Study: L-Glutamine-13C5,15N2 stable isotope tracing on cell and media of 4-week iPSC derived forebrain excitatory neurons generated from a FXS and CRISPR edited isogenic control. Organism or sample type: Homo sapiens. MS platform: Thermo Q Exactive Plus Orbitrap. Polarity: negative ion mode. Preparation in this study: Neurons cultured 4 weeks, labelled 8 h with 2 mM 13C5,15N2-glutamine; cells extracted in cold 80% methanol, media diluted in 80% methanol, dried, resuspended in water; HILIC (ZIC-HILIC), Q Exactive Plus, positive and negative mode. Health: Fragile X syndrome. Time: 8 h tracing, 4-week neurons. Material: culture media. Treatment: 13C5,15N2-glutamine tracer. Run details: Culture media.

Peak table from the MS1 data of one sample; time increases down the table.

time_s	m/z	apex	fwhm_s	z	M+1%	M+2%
185	71.012	1.5e5	9	-	-	-
185	105.032	1.4e5	7	-	-	-
185	175.025	1.4e5	6	-	-	-
185	232.120	1.4e5	11	-	-	-
185	291.111	1.3e5	22	-	-	-
185	165.066	1.3e5	6	-	-	-
185	148.014	1.2e5	6	-	-	-
185	286.106	1.1e5	4	-	-	-
185	312.122	1.0e5	11	-	-	-
186	131.060	2.4e5	30	-	-	-
186	85.039	1.9e5	29	-	-	-
188	135.011	7.3e5	26	-	-	-
188	226.073	4.6e5	26	-	-	-
188	282.111	3.0e5	19	-	-	-
188	241.121	2.2e5	27	-	-	-
188	253.121	2.2e5	26	-	-	-
188	144.043	2.1e5	11	-	-	-
188	280.096	2.1e5	10	-	-	-
188	270.111	2.0e5	26	-	-	-
188	263.105	1.9e5	11	-	-	-
188	242.068	1.7e5	26	-	-	-
188	284.127	1.7e5	23	-	-	-
188	256.095	1.6e5	27	-	-	-
188	280.132	1.6e5	22	-	-	-
188	238.109	1.5e5	27	-	-	-
188	309.122	1.5e5	4	-	-	-
188	256.121	1.5e5	20	-	-	-
188	273.111	1.5e5	27	-	-	-
188	283.132	1.4e5	9	-	-	-
188	269.080	1.3e5	4	-	-	-
188	290.116	1.3e5	23	-	-	-
188	254.080	1.2e5	9	-	-	-
188	133.014	1.2e5	7	-	-	-
188	224.069	1.2e5	6	-	-	-
188	292.132	1.2e5	23	-	-	-
188	306.111	1.1e5	6	-	-	-
188	238.093	1.0e5	4	-	-	-
188	297.111	1.0e5	7	-	-	-
188	242.116	1.0e5	6	-	-	-
188	297.122	1.0e5	4	-	-	-
189	190.062	3.7e5	29	-	-	-
190	78.985	2.6e5	6	-	-	-
190	174.086	1.8e5	27	-	-	-
190	84.942	1.8e5	13	-	-	-
190	139.014	1.7e5	29	-	-	-
190	126.055	1.5e5	22	-	-	-
190	112.003	1.4e5	14	-	-	-
190	247.095	1.3e5	10	-	-	-
190	236.078	9.7e4	4	-	-	-
192	164.082	8.4e5	29	-	-	-
192	191.057	8.3e5	29	-	-	-
192	139.050	8.2e5	29	-	-	-
192	158.071	8.0e5	29	-	-	-
192	159.030	7.9e5	29	-	-	-
192	203.093	7.8e5	29	-	-	-
192	191.093	7.7e5	29	-	-	-
192	200.057	7.5e5	29	-	-	-
192	237.089	6.9e5	27	-	-	-
192	113.034	6.9e5	30	-	-	-
192	169.051	6.9e5	30	-	-	-
192	204.089	6.9e5	29	-	-	-
192	239.105	6.6e5	26	-	-	-
192	211.073	6.6e5	29	-	-	-
192	151.050	6.3e5	33	-	-	-
192	199.073	6.3e5	29	-	-	-
192	179.057	6.2e5	29	-	-	-
192	205.073	6.2e5	29	-	-	-
192	241.084	6.2e5	26	-	-	-
192	140.045	6.1e5	29	-	-	-
192	243.100	6.0e5	26	-	-	-
192	188.093	6.0e5	29	-	-	-
192	176.082	5.9e5	29	-	-	-
192	177.041	5.6e5	30	-	-	-
192	182.046	5.4e5	29	-	-	-
192	79.029	5.3e5	27	-	-	-
192	94.040	5.2e5	26	-	-	-
192	127.050	5.1e5	32	-	-	-
192	223.074	5.1e5	26	-	-	-
192	115.050	5.0e5	27	-	-	-
192	117.045	4.9e5	29	-	-	-
192	185.046	4.8e5	29	-	-	-
192	172.051	4.7e5	29	-	-	-
192	203.057	4.7e5	30	-	-	-
192	224.094	4.6e5	27	-	-	-
192	119.035	4.4e5	27	-	-	-
192	146.046	4.4e5	29	-	-	-
192	187.073	4.3e5	29	-	-	-
192	218.068	4.2e5	29	-	-	-
192	240.089	4.1e5	27	-	-	-
192	215.093	3.9e5	29	-	-	-
192	178.073	3.7e5	26	-	-	-
192	230.068	3.6e5	26	-	-	-
192	141.066	3.6e5	27	-	-	-
192	93.044	3.6e5	49	-	-	-
192	219.088	3.6e5	29	-	-	-
192	154.061	3.6e5	29	-	-	-
192	253.084	3.5e5	23	-	-	-
192	267.100	3.5e5	26	-	-	-
192	207.088	3.4e5	27	-	-	-
192	119.043	3.4e5	30	-	-	-
